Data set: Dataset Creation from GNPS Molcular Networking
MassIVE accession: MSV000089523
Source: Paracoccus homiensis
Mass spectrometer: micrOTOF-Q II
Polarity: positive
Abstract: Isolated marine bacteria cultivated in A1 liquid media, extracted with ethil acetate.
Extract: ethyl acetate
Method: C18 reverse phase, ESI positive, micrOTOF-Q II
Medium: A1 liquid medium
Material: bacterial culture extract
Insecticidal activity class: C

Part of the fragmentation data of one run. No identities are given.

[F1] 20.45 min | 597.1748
m/z | Abund
124.0357 | 7
160.0785 | 8
245.0292 | 8
276.1214 | 8
290.1029 | 15
291.1111 | 54
292.1124 | 14
303.1130 | 53
304.1113 | 11
321.1196 | 12
335.1353 | 17
353.1492 | 187
354.1521 | 39
357.2807 | 13
418.0598 | 7
535.1376 | 9
595.1534 | 22
597.1714 | 999

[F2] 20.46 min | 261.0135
m/z | Abund
92.0403 | 40
101.0143 | 103
109.0186 | 60
110.0109 | 110
111.0221 | 111
113.0475 | 53
115.0524 | 57
121.0052 | 53
127.9752 | 64
128.9791 | 65
139.0203 | 61
140.0486 | 999
140.9720 | 64
142.1096 | 43
167.0533 | 52
174.9543 | 60
185.0637 | 49
245.9716 | 131

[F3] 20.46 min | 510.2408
m/z | Abund
98.9865 | 146
117.0608 | 369
145.0511 | 988
155.1148 | 157
160.0706 | 999
301.1220 | 236
306.2508 | 189
321.2359 | 191
327.1353 | 165
337.1215 | 149
340.0479 | 151
367.2711 | 138
396.0695 | 183
446.2044 | 197
465.1170 | 173
476.2010 | 146
478.2149 | 178
494.0302 | 135

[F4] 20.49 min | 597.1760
m/z | Abund
167.0151 | 9
197.0282 | 9
230.0090 | 8
245.0306 | 11
290.1021 | 11
291.1113 | 56
292.1138 | 13
303.1118 | 52
304.1156 | 12
308.1141 | 7
321.1219 | 9
335.1357 | 16
353.1501 | 194
354.1522 | 36
357.2796 | 9
535.1332 | 12
595.1539 | 20
597.1724 | 999

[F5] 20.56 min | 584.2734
m/z | Abund
91.0484 | 293
155.0726 | 262
160.0724 | 211
261.0021 | 503
291.1181 | 999
292.1277 | 391
309.1393 | 320
327.1370 | 261
328.1465 | 246
345.1476 | 780
346.0589 | 170
377.1533 | 579
378.1508 | 159
392.0328 | 300
394.0526 | 174
431.1823 | 332
432.1940 | 188
503.0348 | 150

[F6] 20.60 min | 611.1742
m/z | Abund
123.0250 | 57
124.0334 | 46
145.0527 | 54
160.0757 | 580
161.0781 | 64
199.0312 | 31
261.0071 | 852
262.0099 | 137
263.0047 | 158
351.1691 | 38
372.0696 | 94
373.0790 | 78
390.0276 | 36
420.0748 | 999
421.0764 | 225
422.0705 | 213
423.0718 | 30
611.1696 | 179

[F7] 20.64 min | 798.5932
m/z | Abund
319.2420 | 38
337.2535 | 155
338.2566 | 64
355.2616 | 363
356.2654 | 154
357.2746 | 37
373.2716 | 168
374.2786 | 60
408.3100 | 999
409.3136 | 434
410.3152 | 69
413.2648 | 41

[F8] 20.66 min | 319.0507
m/z | Abund
98.0085 | 366
110.0108 | 544
111.0283 | 428
112.9981 | 999
120.0433 | 446
130.9700 | 392
145.0539 | 401
256.9933 | 526
261.1855 | 749
271.0127 | 624
272.0294 | 366
273.9770 | 588
284.2333 | 500
287.9741 | 669
303.0056 | 606
303.2256 | 615
304.0294 | 526
305.0188 | 642

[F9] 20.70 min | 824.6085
m/z | Abund
107.0809 | 39
109.0957 | 24
323.2748 | 171
324.2727 | 86
341.2813 | 86
342.2855 | 90
343.2886 | 22
385.2962 | 31
399.3126 | 24
416.3132 | 999
417.3210 | 514
418.3188 | 118
434.3235 | 492
435.3265 | 267
436.3349 | 23
457.3212 | 23
808.5856 | 26

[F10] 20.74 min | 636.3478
m/z | Abund
130.0578 | 53
142.0658 | 39
160.0709 | 63
263.0009 | 31
277.0189 | 36
285.0986 | 42
291.1332 | 27
318.1357 | 32
343.0991 | 32
404.0334 | 30
445.2467 | 70
537.0548 | 29
604.1481 | 27
605.1573 | 31
633.2451 | 28
634.2546 | 49
634.4259 | 29
636.3396 | 999

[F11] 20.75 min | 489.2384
m/z | Abund
107.0841 | 24
130.0642 | 269
131.0708 | 31
321.2574 | 43
339.2665 | 165
360.1798 | 109
414.2977 | 999
474.3211 | 31

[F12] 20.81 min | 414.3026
m/z | Abund
91.0508 | 125
95.0836 | 110
105.0717 | 207
107.0838 | 284
119.0861 | 175
135.1138 | 85
261.0101 | 143
295.2481 | 70
324.1566 | 123
339.2645 | 245
377.2846 | 66
381.2406 | 71
395.2946 | 999
396.3028 | 389
397.3077 | 795
398.3121 | 165
399.3367 | 69
414.2992 | 767

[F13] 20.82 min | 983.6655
m/z | Abund
318.1981 | 47
321.2539 | 77
322.2563 | 50
339.2668 | 123
340.2707 | 111
414.3010 | 959
415.3024 | 660
416.3051 | 146
474.3176 | 312
475.3177 | 286
476.3237 | 89
492.3306 | 999
493.3363 | 739
494.3395 | 218
495.3267 | 87
514.3187 | 83
536.2986 | 95
537.3033 | 47

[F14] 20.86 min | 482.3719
m/z | Abund
115.0722 | 513
130.0618 | 266
145.0497 | 261
157.1214 | 489
287.1081 | 244
291.2142 | 251
309.2328 | 270
368.0864 | 418
368.3133 | 242
375.1335 | 192
396.0529 | 202
406.0974 | 209
427.3185 | 249
434.1451 | 244
448.0750 | 235
465.3406 | 999
479.3068 | 218
480.3076 | 838

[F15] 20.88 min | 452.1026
m/z | Abund
91.0473 | 29
117.0611 | 34
123.0257 | 86
124.0337 | 60
125.0415 | 36
138.0474 | 41
145.0483 | 36
160.0730 | 95
261.0060 | 999
262.0102 | 138
263.0029 | 104
356.0982 | 20
363.3051 | 25
372.0782 | 37
373.0753 | 62
374.0793 | 30
394.0756 | 21
420.0733 | 85

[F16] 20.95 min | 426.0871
m/z | Abund
105.0653 | 57
123.0284 | 46
261.0071 | 932
262.0077 | 168
263.0095 | 102
270.0551 | 67
274.9911 | 68
298.0499 | 197
299.0627 | 97
300.0730 | 38
332.0956 | 57
346.0554 | 999
347.0566 | 358
348.0528 | 84
366.0721 | 54
373.2807 | 38
394.0686 | 86
426.0902 | 110

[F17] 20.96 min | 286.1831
m/z | Abund
104.0500 | 30
107.0993 | 57
110.0143 | 44
115.0760 | 48
120.0464 | 27
131.0168 | 25
137.1245 | 37
141.0995 | 29
195.7653 | 28
255.0649 | 40
260.1911 | 24
269.1783 | 27
270.1765 | 40
272.9670 | 29
282.9283 | 29
284.1273 | 50
284.3294 | 999

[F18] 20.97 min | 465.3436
m/z | Abund
105.0669 | 210
107.0818 | 313
115.0685 | 216
130.0604 | 342
261.0033 | 347
376.0836 | 208
395.2961 | 983
396.2939 | 284
397.3015 | 999
404.0971 | 208
405.1388 | 360
413.2991 | 962
414.3195 | 226
415.3179 | 337
417.0885 | 276
432.0963 | 363
433.1415 | 205
463.1720 | 279

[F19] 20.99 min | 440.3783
m/z | Abund
91.0480 | 39
105.0677 | 69
107.0816 | 49
119.0823 | 60
130.0606 | 52
135.1162 | 39
280.1439 | 83
308.1399 | 50
324.1433 | 122
351.3048 | 477
352.3078 | 137
353.3120 | 38
367.2954 | 63
369.3138 | 999
370.3134 | 275
371.3145 | 41
387.3242 | 426
388.3311 | 119

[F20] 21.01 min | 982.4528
m/z | Abund
155.0729 | 173
327.1476 | 158
345.1546 | 296
346.1604 | 156
367.1310 | 334
431.1889 | 327
432.1934 | 175
453.1730 | 351
517.2305 | 341
518.2228 | 248
539.2094 | 307
557.2214 | 177
603.2705 | 242
604.2662 | 171
625.2345 | 172
880.3752 | 148
966.4205 | 152
982.4421 | 999

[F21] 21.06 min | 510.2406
m/z | Abund
103.0627 | 384
145.0566 | 258
160.0816 | 239
161.0749 | 205
270.1446 | 553
298.1487 | 230
303.1263 | 730
305.1208 | 261
319.1616 | 390
335.1144 | 289
339.2609 | 255
414.2879 | 999
415.2970 | 368
420.1451 | 213
461.1469 | 219
475.3138 | 216
495.1747 | 247
508.2894 | 213

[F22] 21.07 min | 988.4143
m/z | Abund
281.0980 | 218
282.0987 | 100
299.1029 | 76
367.1322 | 313
368.1401 | 138
453.1689 | 91
454.1855 | 206
539.2058 | 266
540.2071 | 90
541.2219 | 117
557.2142 | 112
625.2457 | 121
626.2527 | 108
627.2401 | 112
712.2877 | 111
713.2976 | 116
817.3311 | 86
988.4087 | 999

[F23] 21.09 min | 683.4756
m/z | Abund
101.0691 | 28
128.0799 | 34
129.0685 | 30
130.0733 | 29
160.0748 | 46
292.9932 | 56
296.1518 | 37
297.1478 | 104
313.1867 | 273
314.1703 | 340
331.1971 | 999
332.1960 | 126
353.2811 | 207
354.2863 | 34
429.0706 | 43
452.0649 | 27
481.3367 | 42
495.4448 | 71

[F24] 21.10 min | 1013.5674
m/z | Abund
318.1445 | 100
336.1616 | 63
337.1568 | 59
354.2294 | 72
373.2582 | 58
403.2301 | 105
418.2625 | 60
431.2326 | 99
449.2273 | 59
465.2262 | 65
487.2901 | 52
550.2966 | 92
568.3141 | 54
578.2966 | 99
596.3098 | 999
597.3090 | 697
598.3113 | 96
1013.5574 | 404

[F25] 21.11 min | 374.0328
m/z | Abund
264.0516 | 30
279.0337 | 17
280.0433 | 27
282.0133 | 20
283.0108 | 37
283.2644 | 26
292.0365 | 50
293.0464 | 16
311.0090 | 115
312.0146 | 59
313.0045 | 17
326.0285 | 72
343.9857 | 157
344.9916 | 27
345.9849 | 17
359.0076 | 26
372.3531 | 21
374.0330 | 999

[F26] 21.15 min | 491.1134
m/z | Abund
123.0223 | 145
124.0303 | 200
125.0364 | 93
130.0663 | 105
132.0492 | 62
138.0494 | 73
231.1193 | 214
261.0074 | 999
262.0114 | 150
263.0015 | 120
292.1050 | 82
332.1317 | 70
407.2844 | 65
411.3487 | 67
414.2933 | 69
456.3317 | 78
488.3264 | 196
489.3576 | 69

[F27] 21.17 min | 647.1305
m/z | Abund
261.1062 | 83
262.1073 | 32
273.1108 | 31
288.0959 | 34
302.1006 | 46
303.1147 | 284
303.2150 | 33
304.1216 | 42
305.1184 | 48
315.1060 | 83
319.1102 | 42
347.1275 | 63
409.1049 | 32
585.0844 | 46
587.0909 | 53
629.1324 | 45
645.3522 | 53
647.1245 | 999

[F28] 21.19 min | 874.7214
m/z | Abund
349.2847 | 327
365.3198 | 455
366.3224 | 414
367.3045 | 729
368.3012 | 790
369.3034 | 468
383.3260 | 356
384.3298 | 242
385.3088 | 656
386.3148 | 738
387.3091 | 257
421.3262 | 276
438.3548 | 672
439.3637 | 999
443.3105 | 286
455.3852 | 436
858.6895 | 648
859.6971 | 719

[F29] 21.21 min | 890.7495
m/z | Abund
300.2591 | 207
365.3256 | 604
366.3150 | 761
367.3146 | 355
383.3179 | 322
384.3304 | 999
385.3266 | 294
443.3107 | 325
454.3918 | 532
455.4070 | 341
459.3442 | 297
473.1208 | 201
474.1258 | 179
501.2501 | 179
576.3533 | 185
647.3984 | 187
874.7148 | 277
875.7178 | 339

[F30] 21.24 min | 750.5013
m/z | Abund
291.0995 | 26
307.1697 | 25
322.1672 | 163
323.1727 | 44
338.1704 | 28
339.1771 | 41
350.1836 | 26
367.3060 | 27
394.1954 | 26
422.1863 | 51
438.3427 | 26
465.2319 | 46
479.2386 | 24
522.2854 | 91
523.2990 | 26
524.2842 | 24
748.5502 | 24
750.4985 | 999
